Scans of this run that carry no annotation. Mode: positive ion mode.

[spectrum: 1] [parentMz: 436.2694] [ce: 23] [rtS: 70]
m/z, intensity
57.595, 94
114.744, 79
118.522, 93
128.245, 84
199.664, 87
214.181, 100
354.882, 97

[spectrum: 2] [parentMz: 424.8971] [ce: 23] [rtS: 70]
m/z, intensity
79.085, 100
171.075, 95
410.290, 95

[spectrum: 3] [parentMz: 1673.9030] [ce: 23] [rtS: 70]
m/z, intensity
171.593, 87
173.035, 83
178.851, 76
216.406, 80
220.640, 80
284.227, 95
296.703, 80
468.688, 99
471.415, 87
539.237, 86
661.317, 88
727.238, 84
1012.756, 100
1054.487, 88
1232.493, 97
1295.066, 89

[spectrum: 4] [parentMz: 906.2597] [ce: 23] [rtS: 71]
m/z, intensity
202.089, 81
252.925, 43
355.070, 100
382.920, 46
433.335, 40
608.604, 49
774.846, 44

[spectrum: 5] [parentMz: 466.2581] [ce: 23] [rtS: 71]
m/z, intensity
100.959, 82
116.864, 88
152.927, 100
246.985, 82

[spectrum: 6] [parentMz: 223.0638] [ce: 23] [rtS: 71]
m/z, intensity
124.839, 13
223.064, 100

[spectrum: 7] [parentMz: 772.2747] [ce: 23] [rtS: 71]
m/z, intensity
80.948, 100
162.919, 45
242.048, 47
306.784, 53
418.391, 46
490.681, 46
511.963, 51
573.661, 50
577.028, 49
743.096, 51

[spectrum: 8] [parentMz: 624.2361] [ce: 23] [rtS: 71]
m/z, intensity
120.044, 57
135.917, 58
238.944, 56
239.096, 100
376.879, 68
455.777, 65
474.662, 66

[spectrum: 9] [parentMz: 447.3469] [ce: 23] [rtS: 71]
m/z, intensity
51.147, 90
52.284, 94
56.119, 90
59.229, 87
177.088, 100
202.495, 89
268.446, 92

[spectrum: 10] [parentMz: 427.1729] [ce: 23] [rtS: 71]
m/z, intensity
52.011, 23
56.067, 20
154.193, 21
180.815, 20
347.258, 23
427.172, 100

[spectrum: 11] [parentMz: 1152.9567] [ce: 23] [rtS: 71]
m/z, intensity
184.023, 89
205.028, 93
285.915, 95
290.892, 80
428.886, 93
470.952, 86
515.478, 83
557.800, 86
735.410, 100
742.592, 79
965.411, 94

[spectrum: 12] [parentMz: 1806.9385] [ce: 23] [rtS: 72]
m/z, intensity
212.054, 74
245.113, 73
381.334, 84
487.880, 87
502.356, 74
546.482, 75
575.299, 79
914.549, 100
1083.156, 92
1168.112, 91
1360.815, 81
1796.041, 90

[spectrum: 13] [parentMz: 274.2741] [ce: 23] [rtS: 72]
m/z, intensity
54.064, 9
59.921, 7
73.078, 9
135.931, 10
205.197, 8
246.806, 8
274.274, 100

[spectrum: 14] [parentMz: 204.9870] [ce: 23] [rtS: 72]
m/z, intensity
49.010, 14
66.894, 11
78.916, 11
104.049, 11
204.987, 100

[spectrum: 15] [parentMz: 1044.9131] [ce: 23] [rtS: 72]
m/z, intensity
409.821, 76
469.547, 81
495.359, 82
683.118, 100
742.359, 94
926.577, 82

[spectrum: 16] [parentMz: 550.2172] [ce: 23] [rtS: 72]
m/z, intensity
67.189, 98
88.953, 90
168.661, 100
467.865, 97
487.848, 97

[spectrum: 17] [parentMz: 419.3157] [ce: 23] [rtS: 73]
m/z, intensity
53.716, 52
55.730, 61
61.512, 56
62.808, 56
67.120, 49
73.399, 47
76.698, 60
171.499, 53
180.590, 53
190.558, 52
198.810, 52
202.066, 100
212.871, 52

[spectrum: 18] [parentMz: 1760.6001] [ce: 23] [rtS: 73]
m/z, intensity
200.062, 80
211.371, 75
224.604, 78
229.469, 72
288.105, 93
371.750, 83
383.751, 84
449.557, 78
720.331, 88
929.850, 92
978.019, 100
1001.365, 88

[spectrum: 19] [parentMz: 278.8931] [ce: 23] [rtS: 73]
m/z, intensity
63.026, 81
80.948, 100
97.929, 93
99.093, 72
168.191, 88
175.940, 70
203.071, 80
257.019, 87

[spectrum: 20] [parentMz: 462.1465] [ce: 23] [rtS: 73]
m/z, intensity
67.944, 51
89.979, 49
171.908, 46
202.066, 100

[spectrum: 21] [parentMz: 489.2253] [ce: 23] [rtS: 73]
m/z, intensity
72.084, 8
99.983, 7
103.901, 8
168.830, 7
183.034, 7
400.986, 14
418.995, 10
489.225, 100

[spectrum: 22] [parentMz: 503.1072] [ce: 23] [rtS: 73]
m/z, intensity
64.061, 27
78.009, 27
83.027, 23
95.029, 26
118.841, 23
141.918, 25
167.056, 28
247.193, 26
281.050, 45
299.062, 100
316.941, 33
411.463, 34
415.036, 73
467.393, 25

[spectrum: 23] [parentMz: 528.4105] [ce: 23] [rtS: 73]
m/z, intensity
59.624, 85
59.772, 94
79.295, 77
79.572, 80
80.187, 76
83.248, 88
89.422, 75
89.478, 79
106.193, 89
176.548, 100
178.631, 78
273.249, 86
317.937, 98

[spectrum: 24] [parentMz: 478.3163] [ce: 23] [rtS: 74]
m/z, intensity
160.163, 100
161.869, 75
174.183, 81
230.147, 96
353.168, 76
391.921, 86
463.261, 89

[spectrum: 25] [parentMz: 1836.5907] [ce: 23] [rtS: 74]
m/z, intensity
187.457, 90
228.936, 92
229.030, 85
264.084, 100
317.386, 88
346.325, 94
394.843, 95
445.957, 87
649.171, 87
979.687, 100

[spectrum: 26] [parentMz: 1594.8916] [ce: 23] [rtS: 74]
m/z, intensity
230.126, 91
237.006, 93
249.582, 83
431.892, 79
486.856, 96
567.863, 94
614.655, 100

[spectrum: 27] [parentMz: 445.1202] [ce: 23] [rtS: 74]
m/z, intensity
66.020, 34
250.049, 36
287.704, 38
359.029, 100

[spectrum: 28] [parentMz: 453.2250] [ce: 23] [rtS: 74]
m/z, intensity
148.931, 27
151.998, 35
192.809, 30
303.236, 30
453.225, 100

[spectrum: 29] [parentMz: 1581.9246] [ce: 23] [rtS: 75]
m/z, intensity
153.979, 77
162.748, 77
173.195, 71
268.473, 100
496.030, 76

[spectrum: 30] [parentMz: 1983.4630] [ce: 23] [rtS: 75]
m/z, intensity
228.983, 75
243.075, 79
249.228, 77
340.777, 81
346.631, 67
352.449, 67
410.655, 80
494.158, 81
507.751, 81
758.920, 82
1163.142, 85
1240.914, 82
1411.521, 100
1835.477, 97
1846.191, 83

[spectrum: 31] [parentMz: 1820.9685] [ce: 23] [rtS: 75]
m/z, intensity
198.884, 64
202.065, 100
330.855, 64
375.436, 64
470.051, 67
541.364, 61
574.064, 68

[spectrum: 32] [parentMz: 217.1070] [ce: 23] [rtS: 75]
m/z, intensity
107.070, 21
155.070, 47
172.957, 22
217.106, 100

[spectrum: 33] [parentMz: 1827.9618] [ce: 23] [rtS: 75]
m/z, intensity
189.251, 99
198.288, 85
319.240, 100
331.001, 82
889.702, 78
1755.585, 90

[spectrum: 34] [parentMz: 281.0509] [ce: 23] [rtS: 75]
m/z, intensity
50.707, 47
53.437, 40
56.220, 37
70.824, 44
72.549, 36
87.251, 37
93.611, 36
97.754, 40
102.883, 53
116.513, 41
116.692, 40
130.297, 34
138.586, 35
279.356, 37
281.052, 100

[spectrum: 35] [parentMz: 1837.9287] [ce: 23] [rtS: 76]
m/z, intensity
154.445, 68
194.846, 75
203.539, 75
204.619, 72
211.460, 90
248.442, 77
319.380, 76
386.392, 88
438.166, 79
833.862, 100
1015.464, 96
1357.083, 87

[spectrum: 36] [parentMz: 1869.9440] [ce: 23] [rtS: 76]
m/z, intensity
156.734, 98
224.150, 100
298.437, 92
455.038, 92
510.692, 82

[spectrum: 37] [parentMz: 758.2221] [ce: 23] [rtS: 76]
m/z, intensity
80.948, 5
84.108, 4
87.910, 5
107.128, 5
149.045, 10
167.055, 16
221.085, 21
225.044, 8
239.095, 28
281.051, 35
295.105, 6
299.062, 100
331.058, 5
341.018, 8
355.070, 48
359.028, 41
387.292, 5
415.037, 36
429.088, 73
475.003, 6
503.108, 50
758.227, 9

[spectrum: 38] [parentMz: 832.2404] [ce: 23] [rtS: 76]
m/z, intensity
108.012, 10
118.150, 10
153.010, 9
221.085, 15
239.096, 13
264.863, 12
271.753, 10
281.051, 21
299.062, 47
346.924, 11
355.070, 100
357.094, 10
415.037, 22
429.089, 21
473.539, 11
697.220, 11

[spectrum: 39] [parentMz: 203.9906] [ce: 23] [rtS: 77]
m/z, intensity
100.107, 13
127.064, 15
198.106, 14
203.991, 100

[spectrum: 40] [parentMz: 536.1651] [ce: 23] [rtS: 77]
m/z, intensity
82.089, 20
174.051, 18
281.051, 30
295.760, 19
299.062, 100
342.035, 20
415.037, 38
503.107, 29

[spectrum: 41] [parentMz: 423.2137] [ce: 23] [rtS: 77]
m/z, intensity
150.011, 6
212.157, 7
234.983, 8
256.866, 6
379.925, 6
423.214, 100

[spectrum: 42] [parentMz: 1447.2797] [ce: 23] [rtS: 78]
m/z, intensity
181.114, 53
202.089, 100
225.127, 49
516.979, 53
643.056, 54

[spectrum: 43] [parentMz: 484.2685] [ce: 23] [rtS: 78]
m/z, intensity
88.978, 38
153.179, 34
322.299, 37
484.276, 100

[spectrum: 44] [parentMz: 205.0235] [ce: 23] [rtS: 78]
m/z, intensity
88.978, 15
113.027, 9
113.053, 9
202.065, 16
205.023, 100

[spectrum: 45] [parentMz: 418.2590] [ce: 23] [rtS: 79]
m/z, intensity
51.050, 61
88.978, 58
164.982, 63
350.892, 100
391.032, 57

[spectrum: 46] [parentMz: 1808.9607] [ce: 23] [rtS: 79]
m/z, intensity
198.223, 55
202.089, 100
286.629, 54
332.683, 63
334.272, 62
376.312, 63
501.680, 58
701.134, 59
703.098, 67
1561.333, 67

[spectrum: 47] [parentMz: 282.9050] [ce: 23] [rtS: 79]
m/z, intensity
79.110, 73
138.014, 68
191.000, 53
202.066, 100
270.325, 62

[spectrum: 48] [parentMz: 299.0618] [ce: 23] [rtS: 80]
m/z, intensity
103.100, 55
166.133, 73
188.231, 60
209.976, 61
299.061, 100

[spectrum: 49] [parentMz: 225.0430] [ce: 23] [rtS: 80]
m/z, intensity
110.078, 27
134.179, 25
225.043, 100

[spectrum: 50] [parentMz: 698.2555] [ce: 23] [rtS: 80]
m/z, intensity
74.057, 36
75.100, 36
121.838, 34
141.896, 44
221.085, 53
239.095, 39
295.104, 82
316.714, 39
321.212, 35
352.388, 44
369.122, 100

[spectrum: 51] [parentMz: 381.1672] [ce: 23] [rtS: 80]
m/z, intensity
54.021, 6
127.161, 6
297.828, 7
297.852, 6
318.898, 6
381.167, 100

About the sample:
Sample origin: Homo sapiens
Acquired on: Thermo Orbitrap Exploris 240
Preparation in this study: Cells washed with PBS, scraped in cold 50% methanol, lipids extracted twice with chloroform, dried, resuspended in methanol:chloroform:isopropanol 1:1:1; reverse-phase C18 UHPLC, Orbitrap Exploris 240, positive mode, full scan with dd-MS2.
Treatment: mock infection
Material: cultured fibroblast cells
Time: 72 hours post infection
Strain: HFF-hTERT fibroblasts
Study: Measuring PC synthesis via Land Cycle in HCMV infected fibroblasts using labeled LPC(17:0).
